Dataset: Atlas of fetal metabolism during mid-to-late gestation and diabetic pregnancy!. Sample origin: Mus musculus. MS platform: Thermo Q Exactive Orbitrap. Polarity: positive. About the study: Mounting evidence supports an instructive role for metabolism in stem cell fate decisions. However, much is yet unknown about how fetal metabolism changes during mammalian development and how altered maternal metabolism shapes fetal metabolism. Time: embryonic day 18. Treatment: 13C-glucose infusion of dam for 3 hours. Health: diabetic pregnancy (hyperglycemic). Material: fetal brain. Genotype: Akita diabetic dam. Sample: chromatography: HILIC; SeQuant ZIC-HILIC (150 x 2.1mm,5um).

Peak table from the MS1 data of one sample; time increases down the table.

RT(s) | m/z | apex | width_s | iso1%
1376 | 257.2215 | 1.4e4 | 20 | -
1376 | 265.1904 | 1.3e4 | 20 | -
1376 | 201.1848 | 1.3e4 | 17 | -
1376 | 336.3252 | 1.3e4 | 13 | -
1376 | 160.1330 | 1.2e4 | 54 | -
1376 | 451.9076 | 1.2e4 | 13 | -
1376 | 91.0540 | 1.2e4 | 20 | -
1376 | 335.1568 | 1.2e4 | 30 | -
1376 | 223.1689 | 1.1e4 | 13 | -
1376 | 299.2574 | 1.1e4 | 20 | -
1376 | 311.9443 | 1.1e4 | 23 | -
1376 | 242.2109 | 9.7e3 | 17 | -
1376 | 163.0752 | 9.7e3 | 30 | -
1376 | 270.2787 | 9.7e3 | 17 | -
1376 | 315.1486 | 9.6e3 | 24 | -
1376 | 166.9747 | 9.2e3 | 141 | -
1376 | 221.0168 | 9.1e3 | 40 | -
1376 | 193.1584 | 9.0e3 | 20 | -
1376 | 280.9830 | 8.4e3 | 30 | -
1376 | 275.2576 | 7.8e3 | 14 | -
1380 | 237.1957 | 2.1e5 | 23 | 15
1380 | 249.1956 | 1.4e5 | 20 | 14
1380 | 256.2629 | 9.5e4 | 20 | 16
1380 | 250.1797 | 7.4e4 | 23 | 16
1380 | 338.3408 | 7.2e4 | 20 | 27
1380 | 212.0138 | 6.9e4 | 37 | -
1380 | 228.2318 | 5.7e4 | 20 | -
1380 | 212.0865 | 5.6e4 | 30 | -
1380 | 200.2007 | 5.1e4 | 17 | -
1380 | 172.1693 | 4.9e4 | 20 | -
1380 | 212.1739 | 4.5e4 | 27 | -
1380 | 210.1852 | 4.1e4 | 20 | -
1380 | 220.1692 | 4.0e4 | 20 | -
1380 | 231.1159 | 3.2e4 | 27 | -
1380 | 214.1797 | 3.0e4 | 30 | -
1380 | 235.0799 | 3.0e4 | 34 | -
1380 | 214.2162 | 2.5e4 | 17 | -
1380 | 225.1956 | 2.5e4 | 23 | -
1380 | 370.9810 | 2.1e4 | 34 | -
1380 | 211.1691 | 2.0e4 | 20 | -
1380 | 353.2060 | 2.0e4 | 23 | -
1380 | 242.2472 | 1.9e4 | 17 | -
1380 | 196.0802 | 1.9e4 | 44 | -
1380 | 144.1381 | 1.9e4 | 27 | -
1380 | 162.1122 | 1.8e4 | 30 | -
1380 | 226.1796 | 1.8e4 | 23 | -
1380 | 261.1590 | 1.8e4 | 27 | -
1380 | 400.8864 | 1.8e4 | 59 | -
1380 | 251.1751 | 1.8e4 | 17 | -
1380 | 223.1801 | 1.7e4 | 17 | -
1380 | 240.1702 | 1.7e4 | 30 | -
1380 | 241.0854 | 1.7e4 | 20 | -
1380 | 234.1849 | 1.7e4 | 23 | -
1380 | 381.2965 | 1.6e4 | 13 | -
1380 | 219.0984 | 1.6e4 | 17 | -
1380 | 545.9978 | 1.5e4 | 27 | -
1380 | 264.2064 | 1.5e4 | 13 | -
1380 | 284.2942 | 1.4e4 | 17 | -
1380 | 212.0503 | 1.4e4 | 27 | -
1380 | 194.1538 | 1.4e4 | 24 | -
1380 | 156.1382 | 1.4e4 | 27 | -
1380 | 146.1173 | 1.4e4 | 23 | -
1380 | 182.1173 | 1.3e4 | 27 | -
1380 | 222.1846 | 1.3e4 | 17 | -
1380 | 256.9830 | 9.6e3 | 20 | -
1380 | 179.1063 | 8.5e3 | 20 | -
1380 | 242.1748 | 8.4e3 | 17 | -
1380 | 232.1904 | 8.1e3 | 20 | -
1380 | 188.1644 | 7.8e3 | 23 | -
1380 | 171.0876 | 7.7e3 | 20 | -
1383 | 169.1333 | 6.7e4 | 30 | -
1383 | 236.0732 | 6.0e4 | 24 | -
1383 | 190.9570 | 4.8e4 | 27 | -
1383 | 181.1332 | 3.4e4 | 20 | -
1383 | 151.0864 | 3.3e4 | 27 | -
1383 | 236.2005 | 2.6e4 | 17 | -
1383 | 180.1016 | 2.6e4 | 30 | -
1383 | 433.3560 | 2.3e4 | 24 | -
1383 | 396.9149 | 2.0e4 | 85 | -
1383 | 162.0911 | 1.8e4 | 24 | -
1383 | 219.0470 | 1.6e4 | 13 | -
1383 | 230.1172 | 1.5e4 | 24 | -
1383 | 165.1020 | 1.5e4 | 24 | -
1383 | 226.1220 | 1.5e4 | 20 | -
1383 | 212.1159 | 1.4e4 | 47 | -
1383 | 154.1224 | 1.3e4 | 27 | -
1383 | 318.9380 | 1.3e4 | 52 | -
1383 | 119.0856 | 1.0e4 | 27 | -
1383 | 247.1798 | 1.0e4 | 13 | -
1383 | 170.1537 | 9.7e3 | 24 | -
1383 | 147.9307 | 7.9e3 | 20 | -
1386 | 220.1327 | 9.5e4 | 24 | -
1386 | 202.1224 | 8.1e4 | 20 | -
1386 | 188.9574 | 5.1e4 | 27 | -
1386 | 195.1853 | 2.7e4 | 17 | -
1386 | 181.1696 | 2.4e4 | 17 | -
1386 | 313.9824 | 1.4e4 | 92 | -
1386 | 245.2007 | 1.3e4 | 14 | -
1386 | 179.1176 | 1.1e4 | 24 | -
1386 | 164.1068 | 1.0e4 | 17 | -
1386 | 261.1953 | 9.1e3 | 14 | -
1386 | 168.1380 | 8.9e3 | 179 | -
1386 | 150.0911 | 8.1e3 | 17 | -
1390 | 158.0962 | 2.6e4 | 24 | -
1390 | 132.0766 | 2.6e4 | 111 | -
1390 | 226.1587 | 1.8e4 | 14 | -
1390 | 139.1227 | 1.4e4 | 20 | -
1390 | 184.0729 | 1.3e4 | 114 | -
1390 | 219.1487 | 1.2e4 | 64 | -
1390 | 313.3203 | 8.7e3 | 17 | -
1390 | 250.1908 | 7.6e3 | 17 | -
1390 | 112.0507 | 4.9e3 | 54 | -
1393 | 122.0601 | 8.5e4 | 28 | -
1393 | 218.2109 | 7.5e4 | 21 | 14
1393 | 144.0806 | 1.7e4 | 17 | -
1393 | 308.0900 | 1.6e4 | 93 | -
1393 | 198.0910 | 1.5e4 | 14 | -
1393 | 195.1128 | 1.4e4 | 31 | -
1393 | 614.5700 | 9.4e3 | 46 | -
1393 | 192.1014 | 8.1e3 | 14 | -
1393 | 171.1199 | 5.7e3 | 14 | -
1397 | 184.1693 | 1.8e4 | 38 | -
1397 | 212.0530 | 1.1e4 | 14 | -
1397 | 198.0549 | 1.0e4 | 14 | -
1400 | 138.0660 | 2.2e4 | 46 | -
1400 | 212.0642 | 1.4e4 | 28 | -
1404 | 642.6010 | 7.1e3 | 50 | -
1404 | 300.9274 | 6.7e3 | 213 | -
1404 | 392.9587 | 5.0e3 | 116 | -
1404 | 85.0513 | 4.9e3 | 69 | -
1408 | 136.1119 | 8.2e3 | 32 | -
1411 | 147.0762 | 3.1e4 | 118 | -
1411 | 212.0718 | 7.5e3 | 36 | -
1411 | 171.1062 | 4.0e3 | 33 | -
1411 | 188.9479 | 3.9e3 | 47 | -
1415 | 169.0016 | 7.9e3 | 155 | -
1415 | 298.3459 | 6.6e3 | 43 | -
1415 | 171.1198 | 6.2e3 | 33 | -
1415 | 151.0322 | 5.6e3 | 29 | -
1415 | 285.1798 | 4.4e3 | 152 | -
1415 | 213.1953 | 3.9e3 | 43 | -
1419 | 270.3145 | 7.2e3 | 43 | -
1419 | 177.0854 | 4.4e3 | 47 | -
1422 | 295.9719 | 7.4e3 | 248 | -
1422 | 361.2110 | 4.1e3 | 18 | -
1426 | 242.2834 | 2.3e4 | 50 | 18
1426 | 207.0172 | 7.5e3 | 195 | -
1426 | 198.1487 | 3.8e3 | 33 | -
1426 | 188.0915 | 3.7e3 | 18 | -
1426 | 139.0751 | 3.3e3 | 25 | -
1429 | 178.9859 | 3.3e4 | 180 | -
1429 | 214.2523 | 1.8e4 | 61 | -
1429 | 215.1384 | 3.9e3 | 87 | -
1429 | 513.9436 | 3.9e3 | 54 | -
1429 | 194.0048 | 3.7e3 | 32 | -
1429 | 241.1789 | 3.3e3 | 29 | -
1433 | 164.9703 | 8.0e3 | 148 | -
1433 | 202.9631 | 5.5e3 | 108 | -
1437 | 210.0280 | 8.9e3 | 170 | -
1437 | 212.0242 | 4.0e3 | 105 | -
1440 | 244.2627 | 4.8e3 | 40 | -
1444 | 181.9967 | 8.0e3 | 148 | -
1444 | 495.9330 | 4.5e3 | 116 | -
1447 | 193.0016 | 5.6e4 | 180 | -
1447 | 194.9970 | 2.4e4 | 166 | -
1447 | 180.9813 | 1.2e4 | 180 | -
1447 | 196.0125 | 1.1e4 | 159 | -
1447 | 196.1176 | 4.4e3 | 163 | -
1447 | 198.0079 | 4.2e3 | 94 | -
1447 | 231.1583 | 3.8e3 | 65 | -
1447 | 82.0530 | 3.7e3 | 32 | -
1447 | 215.2110 | 3.6e3 | 22 | -
1447 | 225.1839 | 3.3e3 | 25 | -
1451 | 170.1541 | 3.7e3 | 40 | -
1451 | 254.1491 | 3.4e3 | 21 | -
1454 | 335.1567 | 4.3e3 | 29 | -
1454 | 164.1279 | 4.0e3 | 76 | -
1458 | 211.1435 | 5.2e3 | 152 | -
1458 | 138.0547 | 4.5e3 | 15 | -
1458 | 243.1946 | 4.5e3 | 230 | -
1458 | 247.2260 | 3.9e3 | 58 | -
1458 | 326.2065 | 3.6e3 | 29 | -
1458 | 260.1484 | 3.6e3 | 29 | -
1458 | 452.3931 | 3.6e3 | 32 | -
1462 | 265.1655 | 4.8e3 | 216 | -
1462 | 178.1152 | 4.0e3 | 145 | -
1462 | 364.3407 | 3.6e3 | 33 | -
1465 | 212.1793 | 1.8e4 | 36 | -
1465 | 199.0964 | 3.8e3 | 69 | -
1465 | 268.1898 | 3.5e3 | 25 | -
1473 | 319.1654 | 4.7e3 | 112 | -
1473 | 241.2157 | 3.7e3 | 108 | -
1476 | 245.2102 | 4.3e3 | 83 | -
1476 | 164.1360 | 4.0e3 | 50 | -
1480 | 171.1200 | 6.6e3 | 58 | -
1480 | 257.2212 | 4.5e3 | 248 | -
1480 | 240.1352 | 3.9e3 | 22 | -
1480 | 361.2109 | 3.7e3 | 36 | -
1480 | 139.0863 | 3.7e3 | 62 | -
1480 | 309.1798 | 3.4e3 | 54 | -
1484 | 366.2094 | 4.3e3 | 262 | -
1484 | 123.1168 | 4.2e3 | 40 | -
1484 | 164.1068 | 4.1e3 | 47 | -
1484 | 218.2112 | 3.6e3 | 36 | -
1487 | 333.1883 | 3.6e3 | 29 | -
1491 | 258.2784 | 6.2e3 | 109 | -
1491 | 287.2208 | 4.2e3 | 69 | -
1491 | 294.1326 | 4.2e3 | 48 | -
1495 | 230.1301 | 4.3e3 | 33 | -
1495 | 159.0649 | 3.3e3 | 76 | -
1498 | 154.1223 | 3.8e3 | 80 | -
1498 | 280.1534 | 3.7e3 | 83 | -
1498 | 327.1693 | 3.6e3 | 29 | -
1502 | 306.2990 | 3.8e3 | 73 | -
1502 | 199.0964 | 3.6e3 | 22 | -
1505 | 153.1019 | 3.3e3 | 32 | -
1509 | 138.0547 | 4.2e3 | 29 | -
1513 | 171.1198 | 7.5e3 | 32 | -
1513 | 177.0854 | 4.6e3 | 101 | -
1513 | 309.1800 | 4.3e3 | 50 | -
1513 | 167.0814 | 3.9e3 | 76 | -
1513 | 138.0911 | 3.9e3 | 126 | -
1516 | 230.2473 | 6.7e4 | 44 | 15
1516 | 190.1435 | 3.5e3 | 62 | -
1516 | 462.1447 | 3.3e3 | 33 | -
1516 | 155.0810 | 3.3e3 | 15 | -
1520 | 171.1045 | 6.0e3 | 159 | -
1520 | 164.1279 | 4.2e3 | 32 | -
1520 | 295.2370 | 3.3e3 | 25 | -
1523 | 304.2990 | 1.4e4 | 58 | -
1523 | 163.0751 | 4.9e3 | 254 | -
1523 | 247.2259 | 4.4e3 | 29 | -
1523 | 330.2163 | 3.9e3 | 69 | -
1523 | 145.9852 | 3.6e3 | 29 | -
1527 | 217.0815 | 3.7e3 | 29 | -
1531 | 212.0630 | 3.2e4 | 76 | -
1531 | 316.2835 | 4.4e3 | 127 | -
1531 | 149.0596 | 4.0e3 | 39 | -
1531 | 260.1484 | 3.6e3 | 47 | -
1534 | 212.0109 | 3.9e4 | 25 | -
1534 | 171.0519 | 1.3e4 | 25 | -
1534 | 212.1261 | 1.1e4 | 29 | -
1534 | 239.1283 | 5.3e3 | 213 | -
1534 | 181.1331 | 3.7e3 | 36 | -
1538 | 241.1790 | 4.1e3 | 62 | -
1542 | 202.2161 | 2.7e4 | 40 | -
1542 | 212.0576 | 1.5e4 | 76 | -
1545 | 212.0528 | 9.2e3 | 33 | -
1545 | 199.0964 | 3.9e3 | 47 | -
1545 | 315.1485 | 3.8e3 | 47 | -
1545 | 195.1129 | 3.7e3 | 65 | -
1548 | 212.1287 | 3.5e4 | 32 | -
1548 | 212.1792 | 2.7e4 | 32 | -
1548 | 171.1737 | 1.0e4 | 73 | -
1548 | 228.2680 | 8.5e3 | 65 | -
1548 | 212.0743 | 8.3e3 | 127 | -
1548 | 180.1127 | 4.5e3 | 114 | -
1548 | 202.9632 | 3.4e3 | 32 | -
1548 | 346.0305 | 3.3e3 | 40 | -
1552 | 192.1381 | 4.4e3 | 39 | -
1552 | 421.3207 | 4.2e3 | 112 | -
1552 | 152.0703 | 4.0e3 | 25 | -
1552 | 242.1382 | 3.7e3 | 80 | -
1556 | 171.0894 | 1.2e4 | 82 | -
1556 | 171.1054 | 6.5e3 | 105 | -
1556 | 231.1584 | 4.6e3 | 51 | -
1556 | 190.1434 | 4.1e3 | 29 | -
1556 | 242.1745 | 4.0e3 | 141 | -
1556 | 155.0812 | 3.7e3 | 25 | -
1556 | 239.1792 | 3.7e3 | 33 | -
1560 | 214.2523 | 6.3e3 | 108 | -
1560 | 239.0404 | 5.1e3 | 101 | -
1560 | 251.1269 | 4.8e3 | 173 | -
1560 | 268.1535 | 4.8e3 | 240 | -
1560 | 140.0703 | 4.7e3 | 116 | -
1560 | 123.1168 | 4.4e3 | 75 | -
1560 | 201.1481 | 4.4e3 | 141 | -
1560 | 294.1326 | 3.9e3 | 36 | -
1563 | 171.1199 | 7.7e3 | 79 | -
1563 | 341.2171 | 5.6e3 | 157 | -
1563 | 194.1288 | 4.7e3 | 40 | -
1563 | 240.1224 | 4.2e3 | 120 | -
1563 | 280.1534 | 4.1e3 | 121 | -
1563 | 416.2140 | 3.9e3 | 33 | -
1567 | 191.1274 | 4.8e3 | 181 | -
1567 | 82.0530 | 4.5e3 | 91 | -
1567 | 240.1352 | 4.4e3 | 54 | -
1567 | 223.1684 | 4.3e3 | 91 | -
1567 | 173.1362 | 4.2e3 | 72 | -
1567 | 299.1593 | 4.1e3 | 29 | -
1567 | 254.1492 | 4.0e3 | 165 | -
1567 | 139.0751 | 3.9e3 | 69 | -
1567 | 224.1279 | 3.8e3 | 32 | -
1567 | 462.1448 | 3.6e3 | 29 | -
1570 | 200.2368 | 8.1e3 | 86 | -
1570 | 187.2245 | 5.4e3 | 83 | -
1570 | 324.1432 | 4.4e3 | 244 | -
1574 | 212.0601 | 4.0e4 | 46 | -
1574 | 214.2162 | 6.7e3 | 57 | -
1574 | 161.1169 | 4.9e3 | 159 | -
1574 | 318.9378 | 4.9e3 | 79 | -
1574 | 331.1851 | 4.5e3 | 87 | -
1574 | 174.0757 | 4.3e3 | 28 | -
1574 | 196.1175 | 4.2e3 | 21 | -
1574 | 285.1798 | 3.8e3 | 29 | -
1574 | 380.1899 | 3.5e3 | 22 | -
1581 | 212.1269 | 4.0e4 | 39 | -
1581 | 171.1200 | 7.5e3 | 82 | -
1581 | 104.0824 | 5.4e3 | 79 | -
1581 | 143.0700 | 4.1e3 | 147 | -
1581 | 309.1798 | 4.1e3 | 54 | -
1585 | 158.1901 | 3.2e4 | 68 | -
1585 | 213.1953 | 7.7e3 | 64 | -
1585 | 212.0706 | 6.4e3 | 25 | -
1585 | 174.1849 | 6.0e3 | 47 | -
1588 | 91.0546 | 4.7e3 | 88 | -
1588 | 370.1849 | 4.6e3 | 191 | -
1588 | 170.0810 | 4.3e3 | 141 | -
1588 | 145.9852 | 3.9e3 | 18 | -
1592 | 212.0141 | 4.4e4 | 21 | -
1592 | 186.2213 | 4.1e4 | 122 | -
1592 | 212.1112 | 6.8e3 | 43 | -
1595 | 212.1170 | 6.5e3 | 35 | -
1595 | 291.0676 | 3.9e3 | 18 | -
1599 | 153.0504 | 4.0e3 | 106 | -
1603 | 201.1481 | 3.9e3 | 35 | -
1610 | 212.0636 | 2.3e4 | 18 | -
1610 | 452.3932 | 4.4e3 | 144 | -
1610 | 278.0834 | 4.0e3 | 70 | -
1610 | 223.1683 | 3.9e3 | 21 | -
1610 | 226.1587 | 3.5e3 | 70 | -
1613 | 181.1219 | 5.1e3 | 258 | -
1613 | 89.0713 | 4.7e3 | 104 | -
1613 | 199.0965 | 4.4e3 | 60 | -
1613 | 196.1329 | 4.3e3 | 28 | -
1613 | 190.1436 | 4.0e3 | 53 | -
1613 | 139.0752 | 3.8e3 | 25 | -
1613 | 209.1528 | 3.6e3 | 32 | -
1617 | 245.2101 | 4.5e3 | 117 | -
1617 | 230.2106 | 3.4e3 | 46 | -
1617 | 299.1594 | 3.3e3 | 25 | -
1624 | 171.1063 | 7.2e3 | 60 | -
1624 | 260.1484 | 3.5e3 | 42 | -
1631 | 192.1381 | 5.0e3 | 53 | -
1631 | 421.3206 | 4.4e3 | 53 | -
1631 | 159.1571 | 4.4e3 | 31 | -
1631 | 433.0408 | 3.9e3 | 39 | -
1631 | 138.0547 | 3.5e3 | 38 | -
1634 | 230.1172 | 4.7e3 | 74 | -
1634 | 247.2260 | 3.8e3 | 67 | -
1641 | 212.0632 | 3.2e4 | 21 | -
1641 | 150.0759 | 4.0e3 | 35 | -
1641 | 241.2157 | 3.5e3 | 21 | -
1648 | 212.0154 | 4.4e4 | 28 | -
1648 | 239.1283 | 4.4e3 | 31 | -
1652 | 216.2318 | 5.1e3 | 38 | -
1655 | 212.1255 | 3.4e4 | 21 | -
1655 | 268.1030 | 4.2e3 | 63 | -
1655 | 179.1063 | 3.7e3 | 24 | -
1658 | 141.0656 | 4.2e3 | 102 | -
